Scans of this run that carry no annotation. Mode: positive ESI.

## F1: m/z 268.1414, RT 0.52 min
productMz = np.array([86.099, 94.041, 94.064, 103.051, 110.035, 119.035, 120.081, 121.064, 132.125, 135.892, 137.047, 138.026, 138.048, 138.070, 139.051, 152.057])
I = np.array([3, 6, 3, 3, 14, 8, 3, 8, 4, 4, 100, 4, 11, 4, 4, 6])

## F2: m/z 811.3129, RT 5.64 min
productMz = np.array([74.894, 141.837, 176.031, 195.043, 197.114, 203.058, 224.013, 269.107, 375.237, 391.061, 409.181, 410.186, 421.034, 424.091, 425.136, 425.229, 426.141, 427.137, 428.138, 517.073, 550.452, 591.096])
I = np.array([7, 7, 7, 6, 8, 9, 7, 7, 7, 7, 10, 7, 7, 9, 100, 10, 50, 25, 11, 8, 8, 6])

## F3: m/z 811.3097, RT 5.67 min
productMz = np.array([195.060, 212.818, 312.962, 409.163, 413.126, 418.993, 425.137, 425.234, 425.406, 426.136, 426.190, 427.150, 428.836, 452.190, 493.592, 504.990, 539.104, 550.765, 567.214, 635.962, 645.937, 697.835])
I = np.array([3, 3, 3, 11, 3, 3, 100, 4, 3, 12, 3, 6, 3, 3, 3, 4, 3, 3, 4, 4, 3, 3])

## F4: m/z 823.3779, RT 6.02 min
productMz = np.array([92.130, 202.113, 231.171, 265.989, 281.151, 281.932, 409.188, 410.242, 434.838, 437.195, 438.193, 439.202, 449.936, 452.000, 478.012, 644.850, 652.140, 665.349, 675.153, 708.514, 783.514, 803.037])
I = np.array([8, 12, 7, 8, 8, 8, 15, 8, 9, 100, 15, 12, 8, 9, 8, 8, 8, 7, 8, 10, 8, 7])

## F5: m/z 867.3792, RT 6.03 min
productMz = np.array([158.025, 162.049, 176.059, 204.085, 345.951, 357.274, 409.180, 437.193, 437.262, 438.194, 452.181, 453.168, 454.187, 455.140, 455.168, 455.217, 457.195, 542.950, 545.069, 637.039, 649.168, 818.898])
I = np.array([13, 10, 11, 10, 14, 12, 10, 75, 12, 22, 10, 100, 51, 11, 12, 10, 14, 14, 12, 12, 11, 10])

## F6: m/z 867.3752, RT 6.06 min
productMz = np.array([275.972, 335.224, 352.862, 356.771, 413.121, 416.786, 432.090, 437.196, 438.196, 452.126, 453.168, 454.174, 454.246, 455.164, 456.164, 458.846, 459.187, 542.015, 581.663, 603.598, 649.021, 693.152])
I = np.array([9, 10, 9, 7, 7, 8, 8, 23, 19, 7, 100, 35, 12, 38, 7, 7, 10, 9, 8, 7, 8, 7])

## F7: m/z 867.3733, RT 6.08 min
productMz = np.array([177.053, 202.993, 233.179, 336.080, 423.886, 437.194, 453.169, 453.262, 454.173, 454.231, 455.171, 456.162, 456.673, 481.238, 528.211, 571.150, 600.268, 642.994, 669.287, 673.867, 682.227, 702.099])
I = np.array([4, 4, 3, 4, 3, 24, 100, 4, 33, 4, 11, 4, 3, 3, 4, 3, 6, 4, 3, 3, 4, 3])

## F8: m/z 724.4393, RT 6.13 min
productMz = np.array([86.096, 135.006, 183.033, 280.978, 305.009, 309.780, 313.319, 345.426, 398.979, 434.482, 437.193, 438.205, 439.192, 499.048, 511.092, 513.017, 514.969, 561.995, 568.787, 573.028, 579.049, 599.100])
I = np.array([8, 7, 8, 9, 7, 9, 9, 10, 9, 16, 100, 26, 9, 7, 9, 8, 8, 10, 7, 8, 7, 9])

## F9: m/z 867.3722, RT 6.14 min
productMz = np.array([437.194, 453.168, 454.171, 455.169])
I = np.array([3, 100, 33, 14])

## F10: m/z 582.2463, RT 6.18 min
productMz = np.array([107.969, 111.982, 123.116, 124.085, 162.056, 165.066, 167.036, 168.081, 173.073, 190.125, 224.138, 315.032, 355.758, 360.219, 369.250, 391.167, 437.193, 438.197, 439.206, 441.203, 443.055, 478.886])
I = np.array([12, 10, 10, 14, 10, 13, 10, 11, 12, 15, 11, 11, 15, 10, 10, 11, 100, 55, 29, 10, 13, 10])

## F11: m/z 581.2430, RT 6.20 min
productMz = np.array([119.090, 124.083, 150.057, 185.006, 203.126, 265.146, 337.996, 361.971, 368.914, 379.078, 393.230, 397.358, 402.133, 427.877, 437.192, 437.251, 438.195, 466.886, 505.114, 520.224, 534.976, 539.186])
I = np.array([9, 10, 9, 11, 7, 8, 9, 11, 8, 9, 8, 12, 11, 11, 100, 9, 14, 8, 11, 8, 10, 8])

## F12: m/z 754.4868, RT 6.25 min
productMz = np.array([184.115, 235.953, 261.042, 269.332, 271.126, 338.237, 363.217, 437.129, 437.195, 437.260, 438.195, 439.239, 525.209, 527.156, 531.451, 559.946, 617.267, 621.284, 640.823, 648.849, 686.402, 746.400])
I = np.array([13, 10, 10, 13, 15, 10, 10, 11, 100, 14, 34, 10, 11, 11, 10, 9, 11, 11, 10, 10, 13, 10])

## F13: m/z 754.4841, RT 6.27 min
productMz = np.array([120.081, 167.147, 184.075, 239.136, 294.058, 337.236, 410.133, 437.193, 437.412, 438.196, 467.088, 504.815, 506.134, 519.163, 541.224, 601.267, 617.509, 637.376, 709.455, 719.045, 734.699, 751.484])
I = np.array([7, 7, 23, 7, 9, 10, 8, 100, 7, 26, 8, 8, 7, 9, 7, 7, 7, 9, 9, 7, 10, 7])

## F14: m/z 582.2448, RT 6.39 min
productMz = np.array([109.992, 136.085, 143.014, 164.928, 231.123, 251.064, 257.093, 300.960, 322.303, 362.270, 413.029, 423.145, 431.706, 435.186, 437.192, 438.198, 439.189, 464.917, 483.137, 502.228, 511.177, 533.308])
I = np.array([11, 8, 11, 8, 14, 8, 12, 11, 8, 10, 9, 9, 8, 9, 100, 25, 9, 12, 8, 9, 9, 9])

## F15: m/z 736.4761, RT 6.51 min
productMz = np.array([100.110, 120.968, 177.058, 184.073, 313.014, 320.842, 322.270, 323.155, 323.271, 372.792, 381.428, 436.865, 437.194, 437.271, 438.198, 439.200, 462.214, 491.043, 560.206, 577.233, 675.264, 679.281])
I = np.array([5, 5, 5, 17, 5, 5, 12, 8, 4, 5, 5, 5, 100, 4, 25, 13, 5, 5, 5, 5, 5, 4])

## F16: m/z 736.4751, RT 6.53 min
productMz = np.array([164.006, 184.073, 283.020, 319.064, 322.269, 323.159, 323.270, 324.165, 329.957, 335.151, 408.259, 430.496, 437.194, 438.196, 438.269, 487.204, 506.107, 538.997, 581.620, 605.309, 661.329, 715.371])
I = np.array([7, 18, 7, 8, 11, 16, 6, 8, 7, 6, 7, 6, 100, 32, 6, 7, 6, 6, 6, 6, 8, 6])

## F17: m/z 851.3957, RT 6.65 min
productMz = np.array([146.985, 172.786, 310.942, 360.403, 437.194, 437.703, 438.203, 438.252, 439.195, 439.497, 481.211, 482.036, 518.316, 519.321, 570.261, 588.616, 669.225, 688.971, 693.146, 776.867, 848.559, 849.520])
I = np.array([11, 13, 9, 8, 100, 14, 44, 10, 17, 9, 10, 8, 10, 14, 8, 8, 10, 10, 8, 8, 9, 8])

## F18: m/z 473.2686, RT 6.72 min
productMz = np.array([97.099, 120.977, 145.998, 146.095, 164.011, 167.041, 172.039, 187.103, 206.092, 299.968, 313.272, 314.278, 347.120, 353.277, 359.099, 382.943, 407.336, 415.226, 416.217, 416.288, 433.233, 434.234])
I = np.array([6, 5, 13, 6, 7, 5, 5, 4, 5, 5, 33, 6, 5, 7, 5, 5, 6, 11, 5, 6, 100, 12])

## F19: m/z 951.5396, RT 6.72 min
productMz = np.array([104.106, 105.109, 124.997, 184.074, 425.791, 437.200, 476.279, 478.328, 486.665, 496.339, 496.397, 497.343, 498.259, 498.342, 499.256, 518.326, 519.327, 535.298, 630.145, 661.314, 886.474, 893.555])
I = np.array([7, 4, 4, 20, 4, 9, 5, 5, 4, 100, 11, 30, 33, 16, 17, 6, 7, 4, 4, 4, 5, 4])

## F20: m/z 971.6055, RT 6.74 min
productMz = np.array([104.105, 105.109, 172.856, 219.817, 323.085, 389.286, 449.699, 459.249, 476.267, 496.337, 497.332, 518.267, 518.320, 519.323, 520.326, 522.211, 526.294, 650.313, 784.276, 867.144, 871.364, 931.037])
I = np.array([9, 4, 5, 4, 5, 6, 4, 18, 4, 19, 4, 4, 100, 41, 4, 4, 4, 4, 4, 4, 4, 4])

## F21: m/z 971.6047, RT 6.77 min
productMz = np.array([104.109, 104.125, 236.133, 268.087, 342.340, 436.186, 444.801, 459.244, 496.339, 497.343, 518.325, 519.322, 520.343, 555.191, 570.219, 610.136, 647.321, 663.299, 741.411, 769.317, 824.293, 878.307])
I = np.array([31, 10, 11, 13, 11, 10, 10, 19, 71, 11, 100, 69, 12, 11, 10, 13, 11, 12, 12, 10, 11, 13])

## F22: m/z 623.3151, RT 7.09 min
productMz = np.array([95.098, 145.044, 154.934, 155.009, 180.116, 184.074, 195.002, 203.051, 208.120, 231.973, 265.008, 283.022, 284.022, 285.011, 321.251, 341.305, 377.072, 443.257, 461.266, 529.839, 585.332, 623.317])
I = np.array([12, 13, 15, 12, 12, 33, 15, 24, 12, 14, 55, 76, 22, 14, 15, 100, 14, 42, 34, 12, 14, 97])

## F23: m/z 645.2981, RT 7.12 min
productMz = np.array([140.072, 184.072, 286.991, 341.298, 342.305, 352.698, 398.812, 433.993, 434.126, 460.257, 464.304, 465.235, 465.302, 466.235, 475.283, 503.329, 510.117, 547.351, 563.329, 624.424, 628.280, 645.299])
I = np.array([12, 14, 60, 19, 23, 15, 14, 13, 13, 12, 15, 100, 14, 36, 15, 14, 14, 14, 13, 13, 12, 26])

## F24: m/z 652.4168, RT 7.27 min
productMz = np.array([84.079, 125.010, 135.004, 162.046, 184.076, 214.023, 238.918, 250.224, 280.239, 316.874, 318.220, 334.410, 348.277, 358.162, 460.066, 485.789, 526.290, 549.269, 562.301, 591.355, 607.430, 640.452])
I = np.array([10, 9, 10, 9, 100, 11, 9, 10, 9, 9, 9, 9, 11, 9, 10, 9, 13, 10, 11, 9, 9, 9])

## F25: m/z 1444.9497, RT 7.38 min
productMz = np.array([104.107, 184.072, 276.954, 342.032, 416.081, 464.316, 482.324, 482.381, 483.331, 484.342, 504.182, 504.303, 512.216, 524.368, 546.354, 547.354, 784.438, 787.509, 829.559, 963.642, 964.645, 989.501])
I = np.array([20, 9, 10, 13, 10, 12, 100, 9, 21, 9, 8, 8, 11, 9, 10, 10, 8, 9, 9, 24, 20, 8])

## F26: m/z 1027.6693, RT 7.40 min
productMz = np.array([86.094, 104.106, 175.109, 184.075, 281.098, 312.259, 461.819, 466.229, 487.275, 504.306, 524.370, 525.372, 546.199, 546.352, 547.358, 548.358, 549.305, 550.415, 551.684, 726.537, 870.598, 901.469])
I = np.array([7, 19, 5, 7, 6, 4, 5, 5, 12, 9, 7, 11, 5, 100, 49, 11, 5, 5, 5, 5, 5, 5])

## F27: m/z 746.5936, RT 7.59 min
productMz = np.array([86.098, 92.943, 104.103, 133.089, 152.149, 168.151, 170.993, 177.116, 184.074, 267.270, 295.113, 306.288, 341.312, 424.402, 488.333, 538.984, 598.399, 603.553, 604.545, 605.551, 606.551, 742.555])
I = np.array([14, 11, 15, 14, 10, 10, 10, 10, 100, 15, 11, 11, 12, 12, 12, 11, 11, 16, 12, 32, 10, 11])

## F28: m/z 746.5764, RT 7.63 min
productMz = np.array([95.084, 114.146, 133.085, 136.122, 155.078, 184.074, 184.107, 185.080, 293.166, 307.280, 339.292, 341.308, 595.902, 602.579, 604.542, 605.547, 605.613, 606.555, 627.333, 655.311, 701.520, 743.562])
I = np.array([7, 5, 8, 6, 5, 100, 14, 6, 7, 6, 7, 6, 6, 6, 8, 10, 6, 13, 6, 6, 6, 6])

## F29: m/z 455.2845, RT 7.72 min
productMz = np.array([95.092, 109.100, 128.083, 134.870, 139.112, 140.121, 149.094, 151.081, 151.118, 184.074, 185.073, 222.967, 225.151, 227.130, 231.220, 287.267, 311.220, 344.791, 384.360, 396.291, 450.229, 451.218])
I = np.array([15, 15, 13, 16, 33, 14, 14, 14, 13, 100, 23, 14, 12, 12, 12, 13, 18, 15, 12, 13, 15, 12])

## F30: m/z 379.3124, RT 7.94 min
productMz = np.array([62.082, 82.946, 157.045, 182.085, 184.069, 195.094, 196.100, 209.113, 219.037, 239.164, 253.103, 264.264, 265.169, 289.099, 320.269, 325.211, 336.189, 343.212, 363.209, 376.829, 377.315, 379.312])
I = np.array([6, 4, 7, 22, 6, 16, 5, 5, 5, 5, 6, 9, 7, 4, 4, 5, 4, 6, 6, 5, 4, 100])

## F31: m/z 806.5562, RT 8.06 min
productMz = np.array([175.095, 184.074, 184.968, 185.074, 186.075, 259.253, 260.143, 305.248, 309.192, 351.031, 388.243, 494.276, 543.492, 549.396, 627.701, 662.621, 663.615, 726.566, 749.520, 754.546, 803.458, 806.563])
I = np.array([5, 100, 6, 11, 5, 6, 5, 5, 5, 6, 8, 5, 6, 5, 5, 6, 9, 8, 5, 5, 5, 11])

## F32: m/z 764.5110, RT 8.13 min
productMz = np.array([109.065, 146.982, 155.011, 158.016, 164.004, 184.073, 185.078, 186.082, 193.127, 204.088, 308.103, 322.883, 341.299, 350.272, 467.365, 548.166, 588.469, 601.488, 625.527, 628.565, 666.494, 727.499])
I = np.array([10, 15, 11, 10, 10, 100, 17, 16, 13, 11, 10, 10, 10, 12, 13, 12, 11, 10, 12, 10, 11, 10])

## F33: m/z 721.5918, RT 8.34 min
productMz = np.array([86.099, 104.108, 109.100, 125.001, 138.073, 146.982, 161.011, 184.074, 184.109, 185.077, 239.136, 239.238, 241.241, 283.282, 285.253, 520.257, 542.492, 577.516, 578.522, 579.520, 581.128, 666.482])
I = np.array([6, 5, 6, 7, 5, 9, 6, 100, 5, 20, 5, 5, 5, 5, 6, 8, 30, 10, 11, 7, 6, 14])

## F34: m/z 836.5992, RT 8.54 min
productMz = np.array([86.098, 184.074, 185.075, 185.106, 186.077, 187.085, 239.231, 412.302, 495.397, 520.409, 575.504, 576.503, 577.512, 577.542, 718.491, 719.509, 800.581, 818.597, 820.586, 832.538, 832.690, 836.598])
I = np.array([5, 100, 5, 4, 4, 3, 4, 4, 4, 3, 5, 5, 4, 3, 4, 3, 4, 4, 4, 4, 4, 17])

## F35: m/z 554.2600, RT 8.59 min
productMz = np.array([86.098, 95.091, 117.077, 120.090, 123.115, 200.073, 205.055, 205.081, 258.281, 264.260, 318.203, 332.160, 333.237, 391.860, 419.180, 420.188, 422.264, 493.359, 519.405, 524.345, 552.409, 554.261])
I = np.array([12, 9, 11, 11, 10, 8, 9, 8, 9, 8, 9, 10, 9, 8, 19, 12, 8, 8, 8, 10, 9, 100])

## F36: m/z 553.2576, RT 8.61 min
productMz = np.array([91.054, 105.073, 119.085, 129.056, 137.112, 138.052, 139.110, 145.105, 163.035, 184.108, 246.007, 277.123, 348.296, 357.144, 358.197, 400.478, 411.376, 419.181, 420.182, 438.445, 478.357, 553.256])
I = np.array([5, 5, 9, 7, 5, 5, 4, 5, 4, 5, 4, 4, 4, 4, 6, 5, 4, 12, 7, 5, 5, 100])

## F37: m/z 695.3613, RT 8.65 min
productMz = np.array([124.997, 171.113, 184.074, 185.069, 201.128, 257.738, 325.280, 337.030, 393.083, 505.424, 525.187, 526.186, 526.231, 551.489, 581.246, 582.248, 600.498, 637.309, 637.394, 638.305, 639.307, 659.286])
I = np.array([8, 8, 14, 7, 7, 9, 8, 15, 7, 7, 12, 8, 7, 7, 53, 26, 7, 71, 8, 21, 8, 100])

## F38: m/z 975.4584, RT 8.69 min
productMz = np.array([328.200, 335.021, 335.221, 336.223, 337.104, 338.164, 339.192, 342.300, 595.416, 637.304, 637.419, 638.305, 638.400, 639.316, 654.340, 655.331, 659.286, 660.290, 661.288, 662.296, 827.331, 972.482])
I = np.array([4, 4, 24, 6, 9, 4, 4, 4, 3, 100, 5, 22, 4, 8, 14, 10, 61, 27, 9, 4, 4, 4])

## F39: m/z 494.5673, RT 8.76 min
productMz = np.array([123.115, 125.070, 137.044, 140.072, 147.012, 166.062, 168.042, 184.072, 192.057, 202.108, 212.076, 242.283, 282.319, 307.124, 327.290, 337.415, 369.025, 376.301, 414.343, 441.221, 492.551, 494.564])
I = np.array([10, 11, 8, 11, 9, 11, 12, 40, 8, 11, 8, 11, 8, 12, 13, 13, 8, 8, 9, 8, 8, 100])

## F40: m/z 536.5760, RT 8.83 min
productMz = np.array([125.070, 147.016, 173.018, 181.125, 194.164, 198.045, 213.082, 254.084, 264.292, 282.281, 284.295, 336.331, 340.408, 366.350, 391.277, 397.366, 398.374, 408.484, 425.396, 464.253, 522.526, 536.576])
I = np.array([7, 7, 7, 8, 8, 9, 9, 7, 7, 10, 20, 9, 9, 7, 9, 48, 12, 7, 9, 7, 7, 100])

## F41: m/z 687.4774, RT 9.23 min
productMz = np.array([87.043, 168.037, 184.075, 185.077, 189.117, 233.025, 254.262, 265.247, 274.705, 275.200, 319.224, 333.206, 375.247, 445.185, 492.370, 495.351, 549.504, 568.379, 676.868, 683.421, 685.434, 687.483])
I = np.array([17, 17, 51, 23, 13, 17, 14, 14, 14, 17, 16, 29, 22, 16, 15, 14, 16, 14, 15, 14, 56, 100])

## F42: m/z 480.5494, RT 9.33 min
productMz = np.array([86.098, 89.060, 115.053, 116.055, 133.067, 137.100, 149.062, 151.073, 157.077, 178.997, 185.120, 189.052, 197.078, 207.072, 225.080, 226.250, 240.152, 242.279, 258.310, 324.359, 462.495, 480.551])
I = np.array([16, 12, 15, 15, 14, 14, 12, 13, 12, 12, 13, 13, 14, 15, 16, 13, 12, 15, 12, 14, 13, 100])

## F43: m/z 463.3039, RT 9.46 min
productMz = np.array([97.103, 141.057, 148.101, 155.016, 166.059, 172.139, 183.057, 207.135, 242.149, 250.035, 269.136, 270.312, 288.191, 339.723, 351.184, 352.179, 360.208, 407.245, 445.297, 460.305, 460.829, 463.301])
I = np.array([15, 12, 10, 12, 10, 8, 9, 9, 8, 9, 9, 9, 10, 8, 29, 14, 10, 12, 8, 8, 9, 100])

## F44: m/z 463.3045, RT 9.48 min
productMz = np.array([110.061, 111.119, 141.056, 142.060, 149.024, 151.108, 151.145, 157.050, 172.990, 206.038, 210.219, 214.154, 225.077, 242.291, 269.172, 300.178, 351.183, 354.186, 376.178, 407.261, 460.339, 463.302])
I = np.array([11, 9, 11, 10, 9, 9, 9, 8, 10, 9, 9, 8, 17, 8, 8, 9, 19, 11, 9, 10, 10, 100])

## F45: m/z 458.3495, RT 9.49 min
productMz = np.array([109.064, 113.055, 125.059, 138.068, 141.054, 153.053, 158.055, 171.064, 181.049, 182.054, 191.061, 199.066, 227.124, 247.221, 255.126, 258.169, 271.192, 332.145, 347.176, 389.255, 391.195, 412.133])
I = np.array([37, 13, 12, 11, 27, 12, 11, 13, 100, 30, 11, 19, 12, 13, 15, 16, 13, 10, 10, 13, 12, 11])

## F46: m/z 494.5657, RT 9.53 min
productMz = np.array([81.072, 85.101, 123.115, 133.082, 135.120, 138.101, 184.075, 189.941, 206.895, 226.899, 242.249, 251.940, 256.263, 265.137, 270.277, 270.318, 294.737, 308.909, 332.319, 440.928, 452.165, 494.565])
I = np.array([2, 2, 2, 3, 2, 2, 3, 2, 2, 2, 3, 2, 2, 2, 2, 2, 2, 2, 2, 2, 2, 100])

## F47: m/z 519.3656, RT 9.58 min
productMz = np.array([98.981, 109.106, 111.115, 116.066, 167.067, 168.032, 173.131, 195.007, 235.200, 270.286, 270.323, 307.284, 311.295, 339.339, 349.112, 361.265, 405.237, 416.317, 483.453, 516.367, 516.516, 519.368])
I = np.array([22, 31, 34, 23, 24, 30, 25, 23, 24, 25, 24, 23, 25, 23, 23, 33, 23, 32, 26, 26, 30, 100])

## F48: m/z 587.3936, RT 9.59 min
productMz = np.array([51.060, 79.053, 130.120, 133.066, 163.111, 177.869, 181.047, 181.086, 182.061, 184.051, 198.056, 205.100, 210.081, 235.061, 249.111, 253.072, 254.077, 275.128, 422.231, 478.265, 584.405, 587.393])
I = np.array([15, 14, 12, 11, 14, 12, 16, 13, 12, 14, 11, 11, 12, 15, 16, 13, 24, 12, 14, 12, 23, 100])

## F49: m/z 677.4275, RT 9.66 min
productMz = np.array([123.124, 230.245, 262.081, 267.297, 294.287, 297.101, 365.262, 367.230, 503.333, 507.371, 548.305, 551.327, 551.377, 552.339, 607.397, 617.399, 618.399, 619.402, 674.461, 675.446, 675.501, 677.423])
I = np.array([13, 13, 12, 13, 12, 20, 14, 13, 16, 15, 13, 21, 16, 15, 22, 47, 14, 14, 12, 54, 16, 100])

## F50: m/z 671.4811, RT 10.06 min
productMz = np.array([100.112, 135.118, 163.154, 166.069, 218.111, 221.081, 227.059, 227.128, 239.092, 252.118, 277.123, 279.092, 293.153, 297.098, 357.204, 399.238, 467.383, 468.371, 512.397, 669.482, 669.541, 671.485])
I = np.array([15, 17, 16, 17, 14, 13, 14, 33, 18, 14, 15, 19, 14, 17, 14, 17, 16, 17, 16, 27, 14, 100])

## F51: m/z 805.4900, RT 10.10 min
productMz = np.array([146.980, 184.074, 185.076, 267.129, 268.007, 284.000, 323.192, 415.175, 416.179, 471.236, 472.242, 507.366, 527.299, 528.306, 581.239, 583.378, 619.292, 622.492, 661.607, 675.345, 731.413, 803.586])
I = np.array([14, 84, 18, 16, 19, 36, 20, 100, 19, 44, 19, 18, 76, 32, 18, 16, 27, 16, 19, 15, 23, 16])

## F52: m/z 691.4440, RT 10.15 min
productMz = np.array([184.074, 205.086, 233.076, 251.090, 252.091, 253.093, 258.904, 279.161, 408.164, 435.278, 517.539, 535.435, 561.331, 576.338, 580.321, 610.466, 631.412, 632.454, 688.469, 688.636, 689.512, 691.444])
I = np.array([18, 12, 13, 32, 25, 11, 12, 12, 13, 14, 14, 20, 12, 13, 14, 11, 20, 19, 42, 13, 35, 100])

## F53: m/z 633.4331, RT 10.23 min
productMz = np.array([111.040, 124.090, 167.065, 177.087, 181.195, 195.102, 196.002, 227.037, 375.187, 377.192, 377.269, 378.194, 379.222, 439.340, 454.351, 454.776, 461.322, 475.341, 489.351, 490.344, 545.376, 633.439])
I = np.array([6, 7, 7, 8, 6, 8, 7, 8, 6, 16, 7, 8, 6, 10, 8, 8, 9, 16, 8, 7, 9, 100])

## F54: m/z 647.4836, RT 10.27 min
productMz = np.array([86.094, 109.102, 153.055, 183.170, 184.104, 189.161, 221.151, 225.145, 244.990, 264.272, 269.116, 335.218, 337.236, 347.776, 351.262, 366.010, 391.213, 447.303, 475.332, 481.403, 645.452, 647.486])
I = np.array([12, 29, 13, 14, 13, 12, 12, 12, 14, 16, 12, 13, 13, 13, 12, 12, 12, 15, 12, 12, 24, 100])

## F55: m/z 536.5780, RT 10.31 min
productMz = np.array([80.051, 85.105, 102.093, 114.134, 135.118, 155.012, 241.080, 253.847, 257.263, 281.298, 282.280, 282.315, 284.294, 284.347, 285.146, 285.302, 310.134, 426.806, 533.126, 533.553, 534.619, 536.580])
I = np.array([3, 3, 3, 3, 4, 3, 3, 3, 3, 3, 8, 3, 20, 3, 3, 3, 3, 3, 3, 3, 3, 100])

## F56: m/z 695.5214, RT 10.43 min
productMz = np.array([58.996, 125.131, 151.926, 164.210, 184.075, 207.098, 229.143, 246.053, 246.152, 252.097, 256.136, 274.146, 284.120, 291.193, 292.153, 302.142, 320.151, 321.154, 394.220, 494.601, 640.508, 693.562])
I = np.array([7, 6, 6, 6, 10, 6, 6, 7, 9, 6, 14, 12, 6, 7, 10, 29, 100, 27, 13, 6, 7, 7])

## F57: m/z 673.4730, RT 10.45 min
productMz = np.array([67.025, 95.085, 137.105, 137.140, 161.079, 181.080, 265.195, 335.211, 369.229, 391.211, 392.212, 393.217, 479.387, 501.356, 514.283, 515.373, 561.414, 563.396, 585.539, 670.476, 671.484, 673.468])
I = np.array([7, 8, 7, 8, 8, 8, 9, 12, 10, 15, 18, 8, 8, 20, 7, 19, 9, 10, 11, 9, 35, 100])

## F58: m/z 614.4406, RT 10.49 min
productMz = np.array([133.085, 149.060, 195.007, 195.043, 204.137, 205.152, 221.078, 235.136, 239.127, 261.267, 276.118, 309.326, 372.181, 390.186, 391.191, 502.313, 503.320, 504.315, 558.373, 612.535, 612.653, 614.439])
I = np.array([5, 5, 5, 5, 5, 5, 5, 5, 5, 5, 5, 5, 9, 8, 6, 27, 7, 10, 8, 5, 9, 100])

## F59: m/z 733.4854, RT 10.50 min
productMz = np.array([86.095, 101.067, 125.008, 127.120, 184.075, 185.076, 199.168, 279.092, 310.330, 335.234, 384.236, 449.200, 489.490, 496.333, 561.339, 562.566, 589.523, 673.464, 730.490, 731.512, 731.558, 733.490])
I = np.array([9, 10, 9, 12, 100, 13, 10, 13, 10, 11, 10, 14, 10, 9, 15, 12, 13, 26, 11, 12, 15, 47])

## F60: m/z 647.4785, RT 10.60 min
productMz = np.array([113.130, 125.006, 131.070, 149.129, 152.012, 164.080, 167.955, 233.016, 247.243, 253.085, 262.258, 264.270, 311.224, 330.869, 333.204, 335.222, 391.241, 466.425, 535.319, 644.518, 645.473, 647.483])
I = np.array([9, 10, 8, 9, 9, 9, 9, 8, 9, 9, 9, 26, 9, 10, 21, 14, 10, 9, 9, 9, 100, 84])

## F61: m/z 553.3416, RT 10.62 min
productMz = np.array([90.887, 100.114, 133.089, 163.149, 174.147, 254.283, 255.293, 258.709, 265.269, 268.305, 282.314, 296.330, 415.311, 441.206, 441.244, 492.557, 496.343, 497.282, 498.284, 508.565, 550.630, 551.626])
I = np.array([13, 16, 16, 12, 17, 21, 12, 13, 21, 22, 21, 13, 14, 18, 14, 13, 16, 59, 20, 14, 100, 42])

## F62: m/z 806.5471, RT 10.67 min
productMz = np.array([146.985, 181.088, 184.073, 203.132, 240.121, 261.222, 309.266, 311.109, 321.159, 379.373, 491.341, 623.502, 628.549, 738.548, 738.607, 739.556, 740.558, 747.500, 803.584, 804.553, 804.588, 806.552])
I = np.array([31, 26, 58, 22, 24, 21, 29, 34, 20, 21, 23, 29, 20, 100, 22, 68, 20, 20, 39, 38, 46, 25])

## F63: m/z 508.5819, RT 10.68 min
productMz = np.array([143.083, 155.014, 171.017, 172.175, 209.177, 242.248, 242.289, 254.283, 258.288, 282.327, 286.317, 371.160, 449.325, 453.451, 464.514, 470.325, 476.658, 486.140, 492.551, 506.412, 506.531, 508.582])
I = np.array([9, 7, 7, 6, 6, 8, 6, 7, 8, 8, 10, 7, 6, 6, 11, 6, 7, 6, 6, 7, 12, 100])

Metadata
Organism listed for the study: Homo sapiens
MS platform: maXis
Preparation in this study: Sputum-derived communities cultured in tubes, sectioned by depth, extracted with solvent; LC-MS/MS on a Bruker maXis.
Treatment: tobramycin
Material: sputum culture section
Title: 3D WinCF Tubes
Tags: cystic fibrosis
